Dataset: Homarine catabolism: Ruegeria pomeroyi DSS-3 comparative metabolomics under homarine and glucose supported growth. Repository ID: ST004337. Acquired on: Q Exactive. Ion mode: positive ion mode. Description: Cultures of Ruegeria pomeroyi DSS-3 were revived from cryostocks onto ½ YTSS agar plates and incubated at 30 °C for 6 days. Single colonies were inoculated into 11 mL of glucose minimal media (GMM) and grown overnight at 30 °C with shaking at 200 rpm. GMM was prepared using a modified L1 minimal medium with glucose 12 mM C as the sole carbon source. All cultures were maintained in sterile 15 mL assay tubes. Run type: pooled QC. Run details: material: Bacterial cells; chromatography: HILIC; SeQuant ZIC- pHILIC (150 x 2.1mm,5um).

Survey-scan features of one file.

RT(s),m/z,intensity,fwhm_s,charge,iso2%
588,64.017,1.7e5,16,-,-
594,234.077,7.4e5,85,1,-
594,136.112,2.3e5,358,-,-
594,60.058,1.5e5,46,-,-
595,203.053,1.9e5,15,-,-
596,256.082,1.5e5,14,-,-
601,143.082,2.7e6,12,1,-
603,97.077,8.7e5,4,1,-
603,98.072,6.5e5,4,-,-
603,112.087,4.9e5,4,-,-
603,122.071,3.4e5,4,-,-
603,137.082,3.3e5,6,-,-
603,110.072,2.9e5,4,-,-
603,140.082,2.8e5,4,-,-
603,124.087,2.8e5,4,-,-
603,136.087,2.6e5,5,-,-
603,151.098,2.2e5,5,-,-
603,123.067,2.2e5,7,-,-
603,111.092,1.7e5,4,-,-
603,179.093,1.7e5,9,-,-
603,149.082,1.6e5,6,-,-
603,126.066,1.4e5,4,-,-
605,130.047,5.1e5,10,1,5
605,152.029,1.4e5,11,-,-
605,174.011,1.2e5,12,-,-
612,120.066,5.6e5,13,1,-
612,74.061,1.4e5,27,-,-
617,106.087,1.3e5,73,-,-
621,158.118,3.4e5,13,-,-
623,191.103,4.1e5,12,1,-
625,73.077,3.2e5,4,-,-
625,101.071,3.1e5,4,-,-
625,98.072,3.0e5,4,-,-
625,112.087,1.6e5,4,-,-
627,102.128,3.7e5,31,-,-
629,158.154,1.4e5,42,-,-
647,290.135,4.4e5,13,1,-
648,60.058,1.4e5,15,-,-
649,129.066,8.1e5,12,1,-
651,203.053,1.4e5,17,-,-
657,97.077,3.6e5,4,-,-
657,98.072,2.9e5,4,-,-
657,111.092,1.7e5,4,-,-
657,112.087,1.6e5,4,-,-
657,156.991,1.6e5,6,-,-
657,124.087,1.6e5,4,-,-
658,101.071,6.6e5,9,-,-
658,73.077,2.9e5,4,-,-
658,87.092,2.2e5,6,-,-
659,118.065,4.3e5,104,-,-
660,60.045,7.7e5,146,-,-
660,106.087,1.4e5,172,-,-
661,93.074,2.6e6,13,1,-
661,90.056,8.1e5,13,-,-
661,170.062,2.0e5,12,-,-
662,225.054,2.8e5,15,-,-
663,60.058,1.8e5,23,-,-
664,130.050,2.2e7,14,1,1
664,169.058,3.3e6,13,-,-
664,171.076,1.7e6,13,1,-
664,191.040,4.2e5,14,-,-
664,151.048,3.3e5,13,1,-
664,185.032,2.7e5,12,-,-
664,152.032,1.6e5,13,-,-
665,147.076,3.7e7,14,1,1
666,148.074,2.8e5,15,-,-
667,348.070,1.5e5,17,-,-
668,353.056,1.2e6,17,1,-
668,62.061,8.6e5,265,-,-
668,375.038,2.2e5,16,1,-
668,431.033,1.7e5,15,1,-
671,118.065,4.0e5,4,-,-
672,97.077,3.3e5,4,-,-
672,87.092,1.9e5,4,-,-
672,111.092,1.7e5,4,-,-
674,212.053,1.2e5,10,-,-
675,664.117,3.1e5,18,1,8
675,169.127,1.4e5,42,-,-
680,258.110,2.6e5,12,-,-
680,181.127,1.8e5,40,1,-
684,233.113,4.7e5,13,1,-
686,60.058,2.4e5,59,-,-
687,95.025,1.3e5,257,-,-
688,106.051,1.6e5,3,-,-
689,295.114,5.2e5,14,-,-
690,144.982,8.2e5,332,-,-
690,325.997,1.5e5,11,-,-
690,480.114,1.3e5,22,-,-
690,304.015,1.3e5,14,-,-
691,171.076,2.3e6,16,1,-
691,226.038,8.4e5,26,-,-
691,170.042,6.6e5,24,1,-
691,80.050,2.8e5,21,-,-
691,131.034,2.5e5,10,-,-
692,148.060,1.2e8,17,1,1
692,130.050,2.6e7,17,1,1
692,84.045,1.6e7,16,1,-
692,102.055,4.8e6,16,1,-
692,149.058,4.9e5,16,1,-
692,114.092,2.8e5,186,-,-
692,317.095,2.2e5,22,-,-
692,189.087,1.6e5,14,-,-
693,83.061,2.3e6,302,-,-
693,125.071,1.6e5,16,-,-
694,106.050,2.6e5,13,-,-
694,85.029,2.5e5,15,-,-
694,194.085,2.4e5,16,-,-
694,138.088,1.4e5,38,-,-
695,339.077,3.1e5,25,-,-
696,146.980,3.3e5,130,-,-
697,118.065,4.7e5,56,-,-
698,192.024,8.9e5,28,-,-
698,361.059,2.9e5,27,1,-
699,219.098,6.8e5,11,1,-
703,101.071,5.2e5,4,-,-
703,87.092,3.8e5,4,-,-
703,141.114,3.1e5,4,-,-
703,73.077,3.0e5,4,-,-
703,98.072,2.6e5,4,-,-
703,89.072,1.5e5,4,-,-
703,117.066,1.2e5,4,-,-
706,90.056,6.8e5,12,1,-
707,162.076,1.4e5,11,1,-
708,346.009,2.7e5,12,1,-
710,393.120,3.1e5,16,-,-
710,76.040,1.9e5,12,-,-
711,371.187,1.3e5,13,-,-
712,377.146,4.4e6,16,1,3
712,372.190,9.6e5,13,-,-
712,376.142,6.2e5,15,-,-
714,210.037,3.0e5,12,1,-
716,87.092,5.2e5,4,-,-
716,101.071,4.5e5,4,-,-
716,146.980,3.6e5,219,-,-
716,73.077,3.0e5,4,-,-
716,98.072,2.7e5,4,-,-
716,97.077,2.5e5,4,-,-
716,111.092,1.3e5,4,-,-
716,112.087,1.3e5,4,-,-
718,134.045,6.9e5,15,1,-
719,178.009,1.6e5,16,-,-
727,276.119,6.8e5,13,1,2
727,298.101,1.7e5,12,1,-
727,88.076,1.3e5,385,-,-
728,176.103,1.9e5,13,1,-
728,205.082,1.3e5,12,1,-
730,64.017,2.8e5,102,-,-
734,118.065,4.0e5,21,-,-
734,167.023,1.7e5,10,-,-
735,134.081,1.3e5,11,1,-
739,173.031,1.9e5,10,-,-
740,216.995,1.2e5,11,-,-
743,190.993,2.7e5,11,1,-
748,277.139,3.5e5,11,1,-
761,376.142,1.6e5,14,-,-
763,377.146,1.2e6,14,1,2
763,372.190,3.2e5,14,-,-
765,60.058,1.4e5,34,-,-
787,118.065,3.6e5,30,-,-
788,62.982,1.4e5,77,-,-
788,278.903,1.3e5,91,-,-
797,144.927,1.5e5,65,-,-
803,128.954,5.8e5,66,-,-
804,118.065,3.4e5,5,-,-
807,64.017,1.8e5,26,-,-
809,118.065,3.6e5,4,-,-
811,369.050,2.3e5,14,1,-
814,60.058,1.3e5,50,-,-
823,97.992,1.7e5,148,-,-
828,164.921,2.8e5,11,-,-
829,148.060,2.1e5,10,1,-
830,142.939,3.5e5,16,-,-
830,262.888,2.7e5,11,-,-
833,118.065,4.1e5,33,-,-
840,613.159,2.2e5,14,1,10
840,215.081,1.4e5,17,-,-
847,60.058,1.7e5,19,-,-
851,133.028,4.7e6,9,1,4
851,248.022,2.0e6,8,-,-
851,363.016,5.5e5,8,-,-
851,230.995,5.2e5,9,-,-
851,478.010,4.0e5,8,1,19
851,593.004,3.9e5,8,1,20
851,707.998,2.3e5,9,1,26
851,250.018,1.8e5,8,-,-
851,252.977,1.5e5,34,-,-
852,137.983,2.1e5,39,-,-
852,260.001,1.4e5,17,-,-
860,118.065,4.0e5,18,-,-
860,215.081,1.2e5,10,-,-
864,60.058,1.5e5,6,-,-
867,262.888,2.7e5,26,-,-
867,183.965,1.4e5,42,-,-
868,142.939,3.7e5,58,-,-
874,164.921,2.8e5,115,-,-
875,104.071,9.2e5,269,1,-
881,73.077,4.6e5,4,-,-
881,87.092,4.1e5,4,-,-
881,148.060,3.9e5,4,1,-
881,101.071,3.7e5,4,-,-
881,156.991,2.6e5,5,-,-
881,75.056,1.9e5,297,-,-
881,60.058,1.8e5,19,-,-
881,98.072,1.6e5,4,-,-
881,141.113,1.4e5,94,-,-
894,60.058,1.4e5,8,-,-
895,62.061,6.0e5,253,-,-
898,118.065,4.6e5,48,-,-
918,118.065,4.1e5,13,-,-
922,148.106,1.7e5,17,-,-
928,64.017,1.5e5,112,-,-
929,118.065,5.0e5,4,-,-
932,118.065,5.0e5,5,-,-
941,118.065,5.2e5,8,-,-
963,118.065,4.3e5,15,-,-
975,128.954,5.6e5,236,-,-
975,144.927,1.8e5,209,-,-
980,118.065,4.2e5,7,-,-
1002,118.065,4.4e5,15,-,-
1014,165.132,3.5e5,124,-,-
1018,148.106,1.4e6,124,1,-
1019,118.065,4.5e5,17,-,-
1027,62.982,1.4e5,351,-,-
1039,118.065,5.0e5,16,-,-
1045,74.097,1.2e6,677,-,-
1047,118.065,4.9e5,8,-,-
1060,73.077,5.5e5,3,-,-
1060,101.071,3.6e5,4,-,-
1060,87.092,3.6e5,3,-,-
1060,156.991,3.4e5,5,-,-
1060,75.056,1.7e5,227,-,-
1060,176.139,1.2e5,5,-,-
1060,60.065,8.3e5,555,1,-
1060,60.058,2.6e5,151,1,-
1060,64.017,1.7e5,19,-,-
1072,157.074,2.6e5,295,-,-
1074,118.065,4.3e5,16,-,-
1096,104.107,4.1e5,27,1,-
1109,118.065,4.5e5,37,-,-
1123,60.058,2.1e5,78,-,-
1134,118.065,4.6e5,11,-,-
1142,118.065,4.4e5,8,-,-
1151,118.065,4.8e5,6,-,-
1156,118.065,4.6e5,10,-,-
1166,118.065,4.8e5,9,-,-
1167,94.066,6.7e5,31,-,-
1182,118.065,4.8e5,13,-,-
1191,118.065,4.7e5,11,-,-
1191,60.058,1.9e5,5,-,-
1206,118.065,4.9e5,17,-,-
1214,60.058,1.9e5,9,-,-
1215,118.065,4.8e5,6,-,-
1220,60.058,2.0e5,6,-,-
1227,60.058,2.1e5,8,-,-
1229,61.049,1.2e5,286,-,-
1235,175.119,9.1e5,32,1,-
1236,118.065,5.6e5,22,-,-
1236,60.058,2.0e5,6,-,-
1239,185.127,4.3e6,31,-,-
1240,184.124,2.0e5,29,-,-
1246,123.041,1.8e5,337,1,-
1247,60.058,2.0e5,6,-,-
1252,60.058,1.9e5,6,-,-
1261,118.065,5.2e5,14,-,-
1278,118.065,5.1e5,11,-,-
1288,118.065,5.9e5,13,-,-
1288,60.058,2.4e5,50,-,-
1288,80.050,1.4e5,55,-,-
1299,118.065,5.7e5,6,-,-
1303,62.982,1.2e5,51,-,-
1309,74.061,1.2e5,27,-,-
1310,118.065,5.3e5,12,-,-
1322,118.065,5.3e5,18,-,-
1332,73.040,1.2e5,36,-,-
1334,62.061,1.9e5,172,-,-
1336,60.058,2.0e5,119,-,-
1337,255.097,1.4e5,41,1,-
1337,123.055,1.4e5,43,-,-
1349,74.061,1.3e5,27,-,-
1373,74.061,1.3e5,14,-,-
1386,74.061,1.8e5,15,-,-
1391,164.067,3.1e5,295,-,-
1394,95.050,1.6e5,35,-,-
1399,74.061,2.6e5,8,-,-
1400,75.056,1.8e5,187,-,-
1404,74.061,3.5e5,6,-,-
1408,74.061,4.3e5,4,-,-
1424,118.065,8.7e5,95,-,-
1434,86.061,1.5e5,14,-,-
1437,60.058,1.5e5,26,-,-
1438,113.071,2.3e5,33,-,-
1440,120.024,1.5e5,48,-,-
1446,76.040,2.7e5,21,-,-
1446,124.087,2.1e5,22,-,-
1447,86.061,1.7e5,12,-,-
1453,87.092,3.4e5,14,-,-
1456,60.058,1.3e5,47,-,-
1458,86.084,1.3e5,19,-,-
1459,76.040,4.0e5,13,-,-
1463,139.018,1.3e6,418,-,-
1463,180.044,6.4e5,154,-,-
1465,123.041,3.4e5,152,-,-
1466,116.002,2.7e5,81,-,-
1469,111.092,3.9e5,14,-,-
1469,128.118,3.3e5,11,-,-
1469,86.084,1.6e5,12,-,-
1469,120.024,1.5e5,46,-,-
1470,97.992,8.8e5,134,-,-
1472,117.103,4.7e5,18,-,-
1472,88.076,3.2e5,57,-,-
1472,86.061,2.7e5,49,-,-
1472,100.076,2.0e5,101,-,-
1472,111.056,1.4e5,64,-,-
1473,91.051,3.3e5,44,-,-
1473,157.029,3.0e5,86,-,-
1474,141.051,1.7e5,120,1,-
1479,93.022,3.0e5,48,-,-
1488,91.051,3.6e5,20,-,-
